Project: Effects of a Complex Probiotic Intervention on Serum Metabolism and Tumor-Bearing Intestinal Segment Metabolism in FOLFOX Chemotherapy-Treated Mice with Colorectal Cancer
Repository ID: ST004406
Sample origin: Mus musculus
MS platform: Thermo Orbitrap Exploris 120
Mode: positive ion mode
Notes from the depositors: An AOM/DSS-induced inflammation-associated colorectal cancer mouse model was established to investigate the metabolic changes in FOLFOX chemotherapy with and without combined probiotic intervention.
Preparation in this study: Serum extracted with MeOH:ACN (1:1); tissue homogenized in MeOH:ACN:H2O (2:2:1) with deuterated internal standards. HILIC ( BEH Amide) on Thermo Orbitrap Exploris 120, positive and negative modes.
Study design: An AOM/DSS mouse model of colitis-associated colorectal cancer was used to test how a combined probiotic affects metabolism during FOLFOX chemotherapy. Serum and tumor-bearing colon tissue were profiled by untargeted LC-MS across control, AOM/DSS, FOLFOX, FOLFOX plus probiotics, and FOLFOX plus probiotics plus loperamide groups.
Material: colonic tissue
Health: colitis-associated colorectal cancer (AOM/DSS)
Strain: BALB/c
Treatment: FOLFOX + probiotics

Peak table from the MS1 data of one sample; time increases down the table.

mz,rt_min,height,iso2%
897.486,1.84,4.1e5,-
889.572,1.84,3.3e5,-
93.061,1.84,2.3e5,-
840.574,1.85,2.8e6,-
476.254,1.85,2.6e6,-
480.309,1.85,2.6e6,-
808.512,1.85,2.2e6,-
382.258,1.85,2.1e6,-
328.248,1.85,1.8e6,-
834.525,1.85,1.7e6,-
362.113,1.85,1.5e6,-
875.588,1.85,1.4e6,-
810.528,1.85,1.4e6,-
590.454,1.85,8.1e5,-
90.283,1.85,6.6e5,-
316.248,1.85,6.2e5,-
874.496,1.85,6.1e5,-
564.402,1.85,5.0e5,-
987.676,1.85,4.8e5,-
829.678,1.85,4.5e5,-
985.660,1.85,3.4e5,-
251.102,1.85,3.0e5,-
315.108,1.85,2.8e5,-
199.107,1.85,2.1e5,-
961.661,1.86,2.7e6,-
492.367,1.86,2.4e6,-
717.553,1.86,1.8e6,-
784.512,1.86,1.5e6,-
424.282,1.86,1.2e6,-
479.089,1.86,1.1e6,-
850.498,1.86,9.5e5,-
436.282,1.86,9.2e5,-
751.462,1.86,7.1e5,-
883.529,1.86,6.1e5,-
885.546,1.86,5.9e5,-
1039.662,1.86,5.2e5,-
175.022,1.86,5.2e5,-
959.643,1.86,4.7e5,-
79.953,1.86,4.5e5,-
254.117,1.86,3.1e5,-
852.558,1.87,2.9e6,-
472.399,1.87,2.8e6,-
564.438,1.87,2.2e6,-
478.293,1.87,1.9e6,-
602.350,1.87,1.3e6,-
786.529,1.87,9.1e5,-
131.217,1.87,4.8e5,-
760.510,1.87,4.1e5,-
637.431,1.87,4.0e5,-
490.351,1.89,1.5e6,-
1043.701,1.89,1.5e6,-
131.094,1.89,9.1e5,-
650.461,1.89,8.1e5,-
606.364,1.89,7.8e5,-
706.378,1.89,7.1e5,-
1071.733,1.89,6.9e5,-
534.353,1.89,6.5e5,-
622.341,1.89,5.1e5,-
586.329,1.89,4.8e5,-
410.266,1.89,4.7e5,-
131.345,1.89,3.2e5,-
386.289,1.90,1.9e6,-
580.409,1.90,7.7e5,-
532.334,1.90,7.7e5,-
1017.685,1.91,2.6e6,-
138.043,1.91,1.9e6,-
314.145,1.91,1.5e6,-
536.408,1.91,1.3e6,-
335.221,1.91,6.2e5,-
505.203,1.91,5.7e5,-
388.269,1.91,4.8e5,-
438.321,1.92,1.9e6,-
314.232,1.92,1.9e6,-
237.123,1.92,1.5e6,-
478.327,1.92,1.5e6,-
542.320,1.92,1.5e6,-
1015.670,1.92,1.5e6,-
384.273,1.92,1.2e6,-
558.296,1.92,1.1e6,-
342.177,1.92,8.4e5,-
317.211,1.92,7.3e5,-
462.319,1.92,7.1e5,-
275.048,1.92,2.3e5,-
975.640,1.93,2.6e6,-
786.402,1.93,1.4e6,-
764.420,1.93,1.3e6,-
507.324,1.93,1.1e6,-
124.086,1.93,1.1e6,-
532.375,1.93,1.1e6,-
506.324,1.93,1.0e6,-
574.316,1.93,8.6e5,-
622.430,1.93,6.9e5,-
294.080,1.93,5.7e5,-
302.232,1.93,5.4e5,-
124.083,1.93,3.7e5,-
806.569,1.93,2.9e5,-
341.305,1.93,2.4e5,-
504.306,1.94,2.9e6,-
530.358,1.94,2.4e6,-
546.330,1.94,1.5e6,-
963.637,1.94,1.4e6,-
312.217,1.94,1.4e6,-
430.352,1.94,1.2e6,-
772.386,1.94,1.0e6,-
532.280,1.94,5.9e5,-
295.165,1.94,4.9e5,-
351.078,1.94,3.0e5,-
267.134,1.95,1.8e6,-
502.290,1.95,1.8e6,-
332.096,1.95,1.2e6,-
380.131,1.95,1.1e6,-
327.141,1.95,6.7e5,-
404.142,1.95,6.7e5,-
949.623,1.95,4.9e5,-
116.107,1.95,4.0e5,-
220.060,1.95,3.8e5,-
315.109,1.95,3.6e5,-
390.162,1.95,2.4e5,-
285.083,1.96,2.0e6,-
170.117,1.96,1.8e6,-
485.235,1.96,1.6e6,-
188.128,1.96,1.3e6,-
377.145,1.96,1.3e6,-
370.258,1.96,9.7e5,-
153.040,1.96,9.4e5,-
171.055,1.96,8.1e5,-
137.051,1.96,4.9e5,-
746.373,1.96,4.8e5,-
382.147,1.96,4.1e5,-
313.097,1.96,2.5e5,-
315.149,1.96,2.3e5,-
305.303,1.96,2.2e5,-
183.061,1.96,2.1e5,-
520.316,1.97,2.9e6,-
120.102,1.97,2.0e6,-
210.110,1.97,7.7e5,-
734.410,1.97,7.6e5,-
744.355,1.97,7.5e5,-
508.412,1.97,6.4e5,-
736.425,1.97,4.3e5,-
436.282,1.97,4.2e5,-
490.291,1.97,4.1e5,-
323.039,1.97,4.0e5,-
560.337,1.97,3.6e5,-
500.274,1.97,3.2e5,-
313.273,1.97,2.7e5,-
169.061,1.97,2.5e5,-
313.052,1.97,2.2e5,-
226.084,1.97,2.0e5,-
357.188,1.97,1.9e5,-
315.134,1.97,1.8e5,-
329.025,1.97,1.8e5,-
492.248,1.98,1.9e6,-
452.277,1.98,1.6e6,-
488.311,1.98,1.2e6,-
128.143,1.98,1.1e6,-
171.149,1.98,7.6e5,-
310.201,1.98,7.4e5,-
504.284,1.98,7.3e5,-
97.076,1.98,6.7e5,-
490.327,1.98,6.5e5,-
294.090,1.98,6.2e5,-
124.039,1.98,4.8e5,-
300.217,1.98,3.7e5,-
498.257,1.98,2.4e5,-
199.108,1.98,2.0e5,-
127.098,2.00,1.7e6,-
402.321,2.00,1.2e6,-
118.032,2.00,9.2e5,-
174.102,2.00,4.9e5,-
112.058,2.00,3.7e5,-
402.206,2.00,3.1e5,-
200.996,2.00,1.9e5,-
288.217,2.01,2.7e6,-
358.259,2.01,1.5e6,-
376.047,2.01,3.8e5,-
364.234,2.01,2.8e5,-
357.117,2.01,2.2e5,-
454.328,2.02,1.8e6,6
462.296,2.02,1.3e6,-
478.269,2.02,7.7e5,-
289.150,2.02,4.0e5,-
410.290,2.02,3.5e5,-
198.062,2.03,1.5e6,-
392.021,2.03,5.3e5,-
282.112,2.03,3.2e5,-
172.083,2.05,4.8e5,-
332.218,2.05,4.1e5,-
104.992,2.05,2.9e5,-
526.189,2.05,2.2e5,-
369.152,2.05,2.2e5,-
296.064,2.05,2.2e5,-
108.055,2.06,2.5e6,-
258.108,2.06,1.3e6,-
70.029,2.06,9.1e5,-
184.144,2.06,4.8e5,-
374.290,2.06,4.6e5,-
280.090,2.06,2.8e5,-
286.201,2.07,1.0e6,-
540.366,2.07,8.7e5,-
125.082,2.07,4.4e5,-
382.259,2.07,2.9e5,-
224.113,2.07,2.3e5,-
235.066,2.07,2.1e5,-
114.066,2.08,1.7e6,-
609.363,2.08,9.7e5,-
166.086,2.08,9.2e5,-
107.049,2.08,9.1e5,-
288.192,2.08,7.2e5,-
87.055,2.08,5.2e5,-
162.066,2.08,3.7e5,-
647.319,2.08,2.8e5,-
631.346,2.08,2.7e5,-
626.390,2.08,2.6e5,-
135.092,2.08,2.2e5,-
273.048,2.10,1.7e6,-
274.201,2.10,1.4e6,5
257.074,2.10,1.1e6,-
160.133,2.10,6.0e5,-
316.309,2.10,5.6e5,-
88.087,2.10,5.4e5,-
110.071,2.10,5.1e5,-
177.066,2.10,4.9e5,-
113.071,2.10,3.9e5,-
486.379,2.10,3.5e5,-
81.045,2.10,2.9e5,-
190.012,2.10,2.7e5,-
372.274,2.10,2.7e5,-
163.072,2.10,2.6e5,-
146.092,2.10,2.4e5,-
123.055,2.10,2.2e5,-
457.204,2.10,2.0e5,-
426.321,2.11,1.9e6,-
393.225,2.11,1.6e6,-
152.057,2.11,1.4e6,-
281.149,2.11,1.2e6,-
512.335,2.11,7.9e5,-
335.222,2.11,7.3e5,-
298.114,2.11,7.1e5,-
409.199,2.11,7.1e5,-
426.285,2.11,6.2e5,-
331.015,2.11,6.1e5,-
148.039,2.11,5.9e5,-
97.040,2.11,5.6e5,-
317.211,2.11,4.3e5,-
166.072,2.11,4.2e5,-
532.229,2.11,2.8e5,-
449.128,2.11,2.8e5,-
174.038,2.11,2.7e5,-
336.071,2.11,2.7e5,-
516.255,2.11,2.2e5,-
284.186,2.11,2.1e5,-
373.274,2.11,2.1e5,-
100.039,2.11,2.0e5,-
341.243,2.11,2.0e5,-
355.263,2.11,1.8e5,-
293.059,2.12,2.4e6,-
267.134,2.12,1.8e6,-
315.041,2.12,4.7e5,-
113.046,2.12,4.5e5,-
370.259,2.12,4.5e5,-
306.145,2.12,2.9e5,-
484.364,2.12,2.7e5,-
103.061,2.12,2.6e5,-
320.096,2.12,2.5e5,-
316.042,2.12,2.1e5,-
342.238,2.12,1.9e5,-
127.098,2.13,2.8e6,-
112.050,2.13,2.7e6,-
129.066,2.13,5.0e5,-
216.113,2.13,3.9e5,-
306.091,2.13,3.7e5,-
164.082,2.13,2.5e5,-
163.050,2.14,1.4e6,-
334.274,2.14,1.2e6,-
107.967,2.14,7.2e5,-
123.941,2.14,4.7e5,-
460.363,2.14,4.2e5,-
268.104,2.14,4.0e5,-
139.915,2.14,4.0e5,-
88.050,2.14,3.9e5,-
458.348,2.14,1.9e5,-
165.066,2.15,1.1e6,-
118.122,2.15,3.7e5,-
88.076,2.15,2.9e5,-
356.243,2.15,2.5e5,-
291.097,2.16,1.4e6,-
152.070,2.16,7.0e5,-
345.144,2.16,4.2e5,-
126.102,2.16,2.9e5,-
295.115,2.16,2.7e5,-
131.081,2.16,2.4e5,-
303.292,2.16,2.0e5,-
84.081,2.18,2.0e6,-
233.149,2.18,1.4e6,-
102.066,2.18,1.3e6,-
330.227,2.18,9.5e5,-
316.212,2.18,7.4e5,-
272.185,2.18,7.3e5,-
237.123,2.18,4.6e5,-
115.086,2.18,2.8e5,-
512.174,2.19,2.0e6,-
120.080,2.19,3.9e5,-
383.001,2.19,3.2e5,-
430.317,2.19,2.7e5,-
452.005,2.19,2.5e5,-
738.448,2.19,2.4e5,-
525.134,2.20,2.6e6,9
150.077,2.20,1.8e6,-
253.118,2.20,1.6e6,-
367.026,2.20,1.1e6,-
357.152,2.20,1.1e6,-
351.052,2.20,8.0e5,-
326.083,2.20,6.2e5,-
456.332,2.20,5.3e5,-
534.155,2.20,5.0e5,-
342.061,2.20,4.8e5,-
594.139,2.20,4.8e5,-
432.332,2.20,4.6e5,-
531.186,2.20,4.4e5,-
245.090,2.20,4.2e5,-
610.113,2.20,4.1e5,-
101.107,2.20,4.1e5,-
277.154,2.20,3.8e5,-
113.048,2.20,3.0e5,-
302.145,2.20,2.7e5,-
572.144,2.20,2.4e5,-
550.128,2.20,2.2e5,-
588.119,2.20,1.9e5,-
361.118,2.20,1.9e5,-
288.099,2.20,1.8e5,-
121.796,2.20,1.8e5,-
402.285,2.21,2.2e6,-
400.269,2.21,7.6e5,-
591.152,2.21,4.1e5,-
290.059,2.21,1.9e5,-
345.035,2.21,1.8e5,-
141.138,2.22,6.8e5,-
190.144,2.22,4.8e5,-
180.102,2.22,4.1e5,-
348.066,2.22,3.1e5,-
144.065,2.22,2.2e5,-
162.149,2.22,1.9e5,-
263.139,2.23,2.8e6,-
176.139,2.23,1.3e6,-
144.138,2.23,1.0e6,-
173.139,2.23,6.9e5,-
328.212,2.23,3.9e5,-
159.126,2.23,1.9e5,-
102.066,2.24,2.1e6,7
346.259,2.24,1.0e6,-
258.170,2.24,9.2e5,-
344.243,2.24,8.1e5,-
99.055,2.24,7.6e5,-
85.065,2.24,2.8e5,-
248.103,2.24,2.2e5,-
205.982,2.24,1.8e5,-
84.081,2.26,2.6e6,-
190.086,2.26,1.9e6,-
207.113,2.26,1.7e6,-
122.081,2.26,7.0e5,-
87.092,2.26,3.6e5,-
221.095,2.26,3.5e5,-
149.071,2.26,3.5e5,-
155.118,2.26,2.9e5,-
428.301,2.26,2.8e5,-
141.113,2.27,1.1e6,-
129.102,2.27,1.1e6,-
142.086,2.27,2.8e5,-
140.118,2.28,8.4e5,-
388.269,2.28,2.8e5,-
123.092,2.28,1.9e5,-
187.047,2.29,3.6e5,-
118.123,2.29,3.1e5,-
478.198,2.29,2.5e5,-
396.176,2.29,2.3e5,-
204.087,2.30,1.4e6,-
402.285,2.30,1.4e6,-
70.065,2.30,1.1e6,-
126.066,2.30,9.3e5,-
112.087,2.30,9.0e5,-
222.097,2.30,8.1e5,-
318.227,2.30,7.8e5,-
251.106,2.30,7.1e5,-
74.071,2.30,5.6e5,-
280.103,2.30,5.1e5,-
398.192,2.30,4.1e5,-
186.076,2.30,3.8e5,-
170.129,2.30,3.4e5,-
362.185,2.30,3.2e5,-
103.061,2.30,2.4e5,-
117.066,2.30,2.1e5,-
260.053,2.31,2.3e6,7
139.098,2.31,6.8e5,-
178.071,2.31,2.4e5,-
574.314,2.31,2.3e5,-
332.243,2.32,1.2e6,-
176.082,2.32,1.1e6,-
334.179,2.32,4.5e5,-
146.117,2.32,2.6e5,-
